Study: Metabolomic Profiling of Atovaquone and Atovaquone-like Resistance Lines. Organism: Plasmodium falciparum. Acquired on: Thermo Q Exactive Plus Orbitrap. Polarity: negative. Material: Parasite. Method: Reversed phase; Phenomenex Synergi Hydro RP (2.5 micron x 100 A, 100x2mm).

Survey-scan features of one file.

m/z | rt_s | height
550.386 | 1187 | 7.6e4
377.258 | 1187 | 5.2e4
482.360 | 1187 | 5.0e4
319.216 | 1187 | 5.0e4
546.428 | 1187 | 2.2e5
439.318 | 1187 | 2.0e5
556.306 | 1187 | 1.7e5
460.332 | 1187 | 1.1e5
359.211 | 1187 | 8.8e4
631.481 | 1187 | 7.5e4
584.538 | 1187 | 7.0e4
417.276 | 1187 | 5.7e4
426.298 | 1187 | 4.9e4
494.397 | 1188 | 1.4e5
424.355 | 1188 | 1.2e5
403.261 | 1188 | 6.2e4
395.165 | 1188 | 5.4e4
621.533 | 1188 | 4.7e4
561.438 | 1189 | 5.4e4
441.297 | 1189 | 2.8e5
391.261 | 1189 | 1.0e5
371.234 | 1189 | 9.1e4
326.209 | 1189 | 7.7e4
345.216 | 1189 | 6.5e4
289.213 | 1189 | 4.6e4
673.528 | 1190 | 1.5e5
515.332 | 1190 | 1.1e5
451.282 | 1190 | 8.3e4
334.179 | 1190 | 8.2e4
562.423 | 1190 | 6.9e4
343.297 | 1190 | 6.2e4
514.336 | 1190 | 5.7e4
315.266 | 1190 | 5.7e4
440.321 | 1190 | 4.6e4
705.591 | 1191 | 6.9e4
689.560 | 1191 | 5.2e4
349.286 | 1191 | 4.8e4
558.829 | 1192 | 3.0e5
491.870 | 1192 | 2.8e5
427.282 | 1192 | 2.7e5
320.902 | 1192 | 2.5e5
502.893 | 1192 | 2.3e5
250.145 | 1192 | 2.1e5
462.854 | 1192 | 2.0e5
564.819 | 1192 | 1.9e5
801.210 | 1192 | 1.6e5
254.249 | 1192 | 1.3e5
476.877 | 1192 | 1.3e5
322.203 | 1192 | 1.2e5
474.370 | 1192 | 1.1e5
670.538 | 1192 | 1.0e5
282.928 | 1192 | 1.0e5
280.931 | 1192 | 9.7e4
518.923 | 1192 | 8.5e4
472.882 | 1192 | 8.3e4
258.198 | 1192 | 8.2e4
301.205 | 1192 | 7.5e4
470.842 | 1192 | 7.3e4
514.929 | 1192 | 6.2e4
525.355 | 1192 | 6.0e4
478.874 | 1192 | 5.7e4
322.899 | 1192 | 5.7e4
805.204 | 1192 | 5.4e4
694.046 | 1192 | 5.3e4
660.057 | 1192 | 4.7e4
441.370 | 1192 | 2.7e5
493.867 | 1192 | 2.2e5
453.332 | 1192 | 2.0e5
474.879 | 1192 | 1.7e5
508.884 | 1192 | 1.5e5
489.873 | 1192 | 1.3e5
656.026 | 1192 | 1.3e5
516.926 | 1192 | 1.0e5
658.023 | 1192 | 1.0e5
495.864 | 1192 | 9.3e4
799.213 | 1192 | 8.9e4
525.427 | 1192 | 8.4e4
283.192 | 1192 | 7.3e4
654.029 | 1192 | 6.4e4
403.237 | 1192 | 5.6e4
588.984 | 1192 | 5.2e4
739.596 | 1192 | 4.7e4
395.256 | 1193 | 2.2e5
468.845 | 1193 | 2.1e5
328.250 | 1193 | 1.8e5
671.570 | 1193 | 1.4e5
383.292 | 1193 | 1.3e5
252.161 | 1193 | 1.3e5
373.263 | 1193 | 1.2e5
548.444 | 1193 | 1.1e5
390.248 | 1193 | 8.9e4
336.274 | 1193 | 7.1e4
859.340 | 1193 | 7.0e4
469.238 | 1193 | 6.9e4
380.292 | 1193 | 6.4e4
637.566 | 1193 | 5.0e4
598.480 | 1193 | 5.0e4
346.241 | 1193 | 4.8e4
640.528 | 1193 | 4.8e4
654.543 | 1193 | 2.1e5
370.344 | 1193 | 1.4e5
320.307 | 1193 | 6.7e4
334.287 | 1194 | 3.2e5
370.263 | 1194 | 1.8e5
318.184 | 1194 | 1.6e5
672.573 | 1194 | 5.8e4
320.182 | 1194 | 5.0e4
335.271 | 1195 | 3.0e5
279.208 | 1195 | 2.0e5
351.302 | 1195 | 1.6e5
509.360 | 1195 | 1.3e5
526.386 | 1195 | 1.2e5
257.176 | 1195 | 9.1e4
484.449 | 1195 | 8.6e4
372.260 | 1195 | 7.9e4
384.276 | 1195 | 7.2e4
255.197 | 1195 | 6.9e4
459.344 | 1195 | 6.0e4
495.344 | 1195 | 5.8e4
328.224 | 1195 | 5.5e4
369.248 | 1195 | 4.7e4
442.318 | 1195 | 4.6e4
372.287 | 1196 | 9.4e4
493.329 | 1196 | 6.4e4
313.079 | 1197 | 2.9e5
463.318 | 1197 | 2.4e5
938.935 | 1197 | 1.8e5
446.969 | 1197 | 1.5e5
535.248 | 1197 | 8.1e4
334.216 | 1197 | 7.6e4
521.976 | 1197 | 6.8e4
467.313 | 1197 | 5.8e4
273.227 | 1197 | 5.8e4
314.078 | 1197 | 5.7e4
439.274 | 1197 | 5.6e4
327.266 | 1197 | 5.3e4
308.200 | 1197 | 4.9e4
320.200 | 1197 | 2.1e5
457.365 | 1197 | 1.9e5
401.258 | 1197 | 1.6e5
469.465 | 1197 | 1.6e5
298.239 | 1197 | 1.3e5
336.255 | 1197 | 7.9e4
322.197 | 1197 | 7.2e4
592.433 | 1198 | 1.4e5
403.297 | 1198 | 6.5e4
511.375 | 1199 | 2.0e5
301.250 | 1199 | 1.6e5
263.165 | 1199 | 1.4e5
337.227 | 1199 | 5.4e4
529.422 | 1199 | 5.2e4
656.559 | 1199 | 2.2e5
332.224 | 1199 | 2.0e5
737.617 | 1199 | 1.2e5
335.234 | 1199 | 1.1e5
269.212 | 1199 | 1.0e5
350.217 | 1199 | 9.6e4
455.277 | 1199 | 8.2e4
525.391 | 1199 | 7.9e4
289.222 | 1199 | 5.8e4
349.221 | 1199 | 5.1e4
296.223 | 1200 | 3.2e5
433.346 | 1200 | 3.2e5
451.318 | 1200 | 2.3e5
338.271 | 1200 | 1.7e5
465.297 | 1200 | 1.5e5
341.318 | 1200 | 1.3e5
377.294 | 1200 | 1.2e5
430.329 | 1200 | 1.1e5
323.271 | 1200 | 9.3e4
407.292 | 1200 | 9.1e4
424.344 | 1200 | 8.7e4
432.349 | 1200 | 8.1e4
277.164 | 1200 | 7.0e4
444.333 | 1200 | 6.7e4
723.602 | 1200 | 6.5e4
416.264 | 1200 | 6.2e4
387.323 | 1200 | 5.8e4
527.443 | 1200 | 5.7e4
278.176 | 1200 | 5.5e4
395.328 | 1200 | 5.0e4
453.298 | 1200 | 2.6e5
329.281 | 1200 | 2.2e5
411.323 | 1200 | 1.7e5
542.454 | 1200 | 9.8e4
578.418 | 1200 | 7.8e4
379.333 | 1200 | 7.8e4
368.154 | 1200 | 6.6e4
396.323 | 1200 | 5.7e4
727.633 | 1200 | 5.2e4
313.214 | 1200 | 4.7e4
429.370 | 1201 | 2.3e5
484.376 | 1201 | 2.2e5
424.355 | 1201 | 1.3e5
253.142 | 1201 | 8.8e4
426.359 | 1201 | 7.2e4
297.255 | 1201 | 6.1e4
332.200 | 1201 | 6.0e4
336.302 | 1201 | 5.1e4
523.375 | 1201 | 4.7e4
314.234 | 1201 | 1.8e5
405.276 | 1201 | 1.4e5
330.265 | 1201 | 1.1e5
508.412 | 1201 | 9.0e4
460.332 | 1201 | 7.8e4
464.302 | 1201 | 7.5e4
420.324 | 1201 | 5.3e4
386.303 | 1202 | 8.9e4
482.360 | 1202 | 7.3e4
429.297 | 1203 | 2.9e5
380.245 | 1203 | 1.3e5
387.243 | 1203 | 1.2e5
556.306 | 1203 | 9.7e4
458.405 | 1203 | 5.5e4
511.412 | 1203 | 5.0e4
638.548 | 1203 | 1.4e5
596.428 | 1203 | 6.7e4
479.349 | 1203 | 4.7e4
361.250 | 1204 | 1.9e5
493.365 | 1204 | 1.9e5
405.253 | 1204 | 1.4e5
453.370 | 1204 | 1.1e5
497.396 | 1204 | 1.1e5
311.271 | 1204 | 7.5e4
469.401 | 1204 | 6.8e4
302.189 | 1204 | 2.2e5
457.402 | 1204 | 2.1e5
494.397 | 1204 | 1.6e5
660.551 | 1204 | 1.1e5
465.370 | 1204 | 1.1e5
467.244 | 1204 | 1.1e5
345.232 | 1204 | 9.4e4
481.329 | 1204 | 8.1e4
761.583 | 1204 | 7.1e4
352.213 | 1204 | 6.6e4
722.643 | 1204 | 5.8e4
414.334 | 1204 | 5.1e4
350.253 | 1204 | 4.9e4
426.323 | 1204 | 4.8e4
309.255 | 1205 | 2.7e5
449.303 | 1205 | 2.0e5
255.208 | 1205 | 1.8e5
561.446 | 1205 | 1.3e5
322.239 | 1205 | 1.2e5
377.258 | 1205 | 1.2e5
285.207 | 1205 | 1.0e5
616.545 | 1205 | 9.2e4
473.125 | 1205 | 9.1e4
424.391 | 1205 | 8.7e4
461.303 | 1205 | 7.3e4
391.310 | 1205 | 5.5e4
659.555 | 1205 | 5.5e4
273.227 | 1205 | 5.4e4
313.222 | 1205 | 5.4e4
460.368 | 1205 | 5.1e4
435.323 | 1205 | 4.8e4
308.200 | 1205 | 4.7e4
480.345 | 1205 | 4.7e4
381.276 | 1206 | 3.0e5
441.297 | 1206 | 2.1e5
354.285 | 1206 | 1.5e5
341.281 | 1206 | 1.4e5
257.176 | 1206 | 7.1e4
541.295 | 1206 | 6.6e4
347.271 | 1206 | 6.5e4
445.320 | 1206 | 5.5e4
417.253 | 1206 | 5.2e4
725.617 | 1206 | 4.8e4
416.277 | 1207 | 2.0e5
580.434 | 1207 | 1.7e5
537.427 | 1207 | 8.8e4
443.313 | 1207 | 7.0e4
449.339 | 1207 | 6.5e4
410.376 | 1207 | 5.1e4
624.496 | 1207 | 4.9e4
441.334 | 1208 | 1.8e5
582.449 | 1208 | 1.3e5
305.176 | 1208 | 1.2e5
471.967 | 1208 | 1.0e5
375.236 | 1208 | 9.2e4
257.212 | 1208 | 5.6e4
467.386 | 1208 | 4.9e4
397.279 | 1208 | 4.8e4
505.328 | 1208 | 4.7e4
418.293 | 1208 | 2.5e5
444.308 | 1208 | 1.9e5
376.232 | 1208 | 1.7e5
494.464 | 1208 | 1.3e5
988.931 | 1208 | 1.2e5
384.287 | 1208 | 9.5e4
619.437 | 1208 | 8.7e4
529.347 | 1208 | 8.4e4
420.264 | 1208 | 7.4e4
621.452 | 1208 | 6.9e4
546.974 | 1208 | 6.6e4
438.359 | 1209 | 2.9e5
371.256 | 1209 | 2.7e5
517.439 | 1209 | 9.5e4
410.303 | 1209 | 4.9e4
288.218 | 1210 | 3.2e5
443.386 | 1210 | 2.0e5
408.276 | 1210 | 1.4e5
560.450 | 1210 | 6.1e4
374.292 | 1210 | 5.4e4
353.318 | 1210 | 4.6e4
348.276 | 1211 | 7.5e4
394.243 | 1211 | 6.4e4
486.428 | 1211 | 5.4e4
279.244 | 1211 | 5.8e4
466.365 | 1212 | 1.4e5
262.181 | 1212 | 1.1e5
556.470 | 1212 | 8.3e4
339.266 | 1213 | 2.6e5
297.153 | 1213 | 2.1e5
465.297 | 1213 | 1.4e5
612.569 | 1213 | 8.0e4
335.211 | 1213 | 1.1e5
800.982 | 1213 | 6.7e4
398.292 | 1213 | 6.2e4
408.259 | 1214 | 1.6e5
407.263 | 1214 | 8.0e4
491.349 | 1214 | 5.0e4
436.318 | 1215 | 5.6e4
465.334 | 1216 | 1.9e5
445.354 | 1217 | 3.4e5
405.314 | 1217 | 1.6e5
423.287 | 1217 | 1.4e5
701.606 | 1217 | 1.3e5
584.454 | 1217 | 1.2e5
395.275 | 1217 | 9.8e4
366.265 | 1217 | 9.2e4
404.310 | 1217 | 6.5e4
400.307 | 1217 | 6.2e4
723.596 | 1217 | 5.3e4
410.365 | 1217 | 4.6e4
280.192 | 1217 | 2.7e5
397.308 | 1217 | 2.4e5
254.249 | 1217 | 2.3e5
419.292 | 1217 | 2.2e5
463.301 | 1217 | 1.5e5
298.239 | 1217 | 1.3e5
523.375 | 1217 | 9.7e4
462.305 | 1217 | 8.6e4
378.229 | 1217 | 7.7e4
761.518 | 1217 | 7.0e4
926.852 | 1217 | 5.7e4
315.254 | 1217 | 5.4e4
257.176 | 1217 | 4.9e4
433.307 | 1218 | 1.1e5
265.229 | 1218 | 7.2e4
715.585 | 1218 | 6.4e4
507.344 | 1218 | 5.3e4
345.240 | 1218 | 5.1e4
674.567 | 1218 | 4.8e4
403.307 | 1219 | 3.2e5
414.298 | 1219 | 8.7e4
531.363 | 1219 | 7.6e4
630.560 | 1219 | 7.6e4
437.375 | 1219 | 5.5e4
457.227 | 1220 | 9.8e4
518.960 | 1220 | 2.0e5
447.323 | 1220 | 1.6e5
372.276 | 1220 | 6.6e4
481.401 | 1221 | 2.1e5
760.515 | 1221 | 1.6e5
373.271 | 1221 | 1.3e5
399.360 | 1221 | 8.8e4
446.357 | 1221 | 8.6e4
477.334 | 1222 | 1.6e5
549.264 | 1222 | 7.3e4
449.322 | 1222 | 5.0e4
298.203 | 1223 | 2.6e5
326.270 | 1223 | 8.5e4
745.503 | 1223 | 1.1e5
455.350 | 1223 | 9.0e4
433.248 | 1223 | 4.9e4
421.307 | 1224 | 2.2e5
401.258 | 1224 | 1.8e5
389.282 | 1224 | 1.6e5
414.335 | 1224 | 1.1e5
592.434 | 1224 | 1.0e5
497.233 | 1224 | 8.2e4
487.376 | 1224 | 6.4e4
428.277 | 1224 | 6.0e4
316.250 | 1224 | 7.0e4
354.313 | 1224 | 5.9e4
256.192 | 1225 | 6.3e4
427.281 | 1226 | 3.4e5
393.313 | 1226 | 5.6e4
403.238 | 1226 | 4.7e4
328.250 | 1227 | 2.8e5
271.228 | 1227 | 2.5e5
498.428 | 1227 | 1.6e5
252.161 | 1227 | 8.1e4
299.223 | 1227 | 5.3e4
491.368 | 1227 | 5.0e4
413.339 | 1227 | 1.9e5
582.449 | 1227 | 7.7e4
447.361 | 1227 | 6.1e4
391.274 | 1228 | 3.3e5
